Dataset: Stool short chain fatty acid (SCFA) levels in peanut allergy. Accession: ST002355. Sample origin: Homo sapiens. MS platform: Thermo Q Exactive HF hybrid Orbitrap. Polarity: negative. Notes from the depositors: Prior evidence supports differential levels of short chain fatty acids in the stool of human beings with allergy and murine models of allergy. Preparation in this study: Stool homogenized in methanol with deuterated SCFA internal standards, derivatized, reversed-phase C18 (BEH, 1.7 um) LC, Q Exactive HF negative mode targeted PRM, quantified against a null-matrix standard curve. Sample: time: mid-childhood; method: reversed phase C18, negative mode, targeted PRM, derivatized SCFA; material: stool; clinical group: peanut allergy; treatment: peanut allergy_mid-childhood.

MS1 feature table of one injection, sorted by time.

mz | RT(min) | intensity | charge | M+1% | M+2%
245.1389 | 7.39 | 9.3e3 | - | - | -
285.1162 | 7.39 | 9.3e3 | - | - | -
373.9046 | 7.39 | 6.9e3 | - | - | -
280.9377 | 7.39 | 6.5e3 | - | - | -
300.0987 | 7.40 | 8.1e3 | - | - | -
242.8743 | 7.40 | 7.8e3 | - | - | -
239.0530 | 7.40 | 7.0e3 | - | - | -
175.0600 | 7.40 | 6.1e3 | - | - | -
233.0673 | 7.41 | 9.9e3 | - | - | -
263.8889 | 7.41 | 7.7e3 | - | - | -
444.8905 | 7.41 | 6.7e3 | - | - | -
215.0090 | 7.42 | 2.0e4 | - | - | -
293.1252 | 7.42 | 1.8e4 | - | - | -
259.9089 | 7.42 | 6.3e3 | - | - | -
340.0215 | 7.42 | 1.1e4 | - | - | -
264.0622 | 7.42 | 7.9e3 | - | - | -
171.9399 | 7.42 | 7.1e3 | - | - | -
322.8926 | 7.43 | 6.2e3 | - | - | -
187.0133 | 7.43 | 6.8e3 | - | - | -
207.9752 | 7.43 | 6.1e3 | - | - | -
187.0602 | 7.44 | 7.4e3 | - | - | -
328.1161 | 7.45 | 6.1e3 | - | - | -
294.9845 | 7.45 | 1.3e4 | - | - | -
197.9222 | 7.45 | 7.9e3 | - | - | -
462.8787 | 7.45 | 6.4e3 | - | - | -
174.9974 | 7.46 | 8.4e3 | - | - | -
207.9178 | 7.46 | 7.0e3 | - | - | -
152.9242 | 7.46 | 6.5e3 | - | - | -
166.0134 | 7.46 | 1.6e4 | - | - | -
386.8617 | 7.46 | 7.3e3 | - | - | -
403.8779 | 7.47 | 8.4e3 | - | - | -
215.0666 | 7.47 | 6.6e3 | - | - | -
318.9517 | 7.47 | 6.2e3 | - | - | -
442.1474 | 7.47 | 1.0e4 | - | - | -
325.0971 | 7.47 | 2.4e4 | - | - | -
178.0247 | 7.47 | 2.4e4 | - | - | -
187.9408 | 7.47 | 7.4e3 | - | - | -
226.9000 | 7.47 | 6.1e3 | - | - | -
259.1182 | 7.48 | 2.3e4 | - | - | -
174.9138 | 7.48 | 1.8e4 | - | - | -
365.1599 | 7.48 | 1.1e4 | - | - | -
351.1306 | 7.48 | 8.7e3 | - | - | -
279.9542 | 7.48 | 7.5e3 | - | - | -
315.8633 | 7.48 | 6.8e3 | - | - | -
173.0445 | 7.48 | 6.2e3 | - | - | -
160.8408 | 7.48 | 1.2e4 | - | - | -
190.8874 | 7.48 | 8.1e3 | - | - | -
198.0784 | 7.48 | 8.0e3 | - | - | -
184.0188 | 7.48 | 7.0e3 | - | - | -
411.1092 | 7.48 | 6.7e3 | - | - | -
285.0507 | 7.49 | 6.9e3 | - | - | -
355.1216 | 7.49 | 6.3e3 | - | - | -
240.9102 | 7.50 | 8.3e3 | - | - | -
200.9971 | 7.50 | 6.9e3 | - | - | -
285.1339 | 7.50 | 6.9e3 | - | - | -
387.8757 | 7.50 | 6.6e3 | - | - | -
242.8746 | 7.50 | 8.5e3 | - | - | -
424.9110 | 7.50 | 6.9e3 | - | - | -
385.1323 | 7.50 | 6.8e3 | - | - | -
168.9477 | 7.50 | 6.7e3 | - | - | -
343.8931 | 7.50 | 6.6e3 | - | - | -
164.0454 | 7.51 | 6.7e3 | - | - | -
389.1789 | 7.52 | 1.1e4 | - | - | -
210.9828 | 7.52 | 6.7e3 | - | - | -
283.1005 | 7.52 | 1.9e4 | - | - | -
160.9141 | 7.52 | 1.2e4 | - | - | -
295.8812 | 7.52 | 7.3e3 | - | - | -
432.8648 | 7.52 | 6.4e3 | - | - | -
411.8931 | 7.53 | 9.0e3 | - | - | -
319.8886 | 7.53 | 6.9e3 | - | - | -
265.9272 | 7.53 | 7.2e3 | - | - | -
166.9421 | 7.53 | 6.5e3 | - | - | -
473.1420 | 7.54 | 1.0e4 | - | - | -
182.8956 | 7.54 | 6.5e3 | - | - | -
253.9545 | 7.55 | 1.4e4 | - | - | -
259.0132 | 7.55 | 7.1e3 | - | - | -
341.1787 | 7.55 | 6.1e3 | - | - | -
189.0759 | 7.55 | 6.6e3 | - | - | -
203.1472 | 7.56 | 1.3e4 | - | - | -
239.9344 | 7.56 | 7.4e3 | - | - | -
176.8162 | 7.56 | 7.0e3 | - | - | -
174.9968 | 7.57 | 1.5e4 | - | - | -
160.9140 | 7.57 | 1.1e4 | - | - | -
233.9462 | 7.57 | 8.1e3 | - | - | -
208.0355 | 7.57 | 1.3e4 | - | - | -
180.9289 | 7.57 | 1.1e4 | - | - | -
279.9542 | 7.57 | 7.3e3 | - | - | -
311.0955 | 7.57 | 6.2e3 | - | - | -
227.0530 | 7.58 | 6.6e3 | - | - | -
238.8893 | 7.58 | 6.4e3 | - | - | -
209.0786 | 7.58 | 6.2e3 | - | - | -
165.9295 | 7.59 | 6.7e3 | - | - | -
280.9377 | 7.59 | 6.2e3 | - | - | -
204.9014 | 7.60 | 7.4e3 | - | - | -
398.8859 | 7.60 | 6.2e3 | - | - | -
202.9600 | 7.61 | 7.2e3 | - | - | -
234.1574 | 7.61 | 6.8e3 | - | - | -
237.9554 | 7.61 | 6.7e3 | - | - | -
386.8617 | 7.61 | 6.2e3 | - | - | -
174.9253 | 7.61 | 6.1e3 | - | - | -
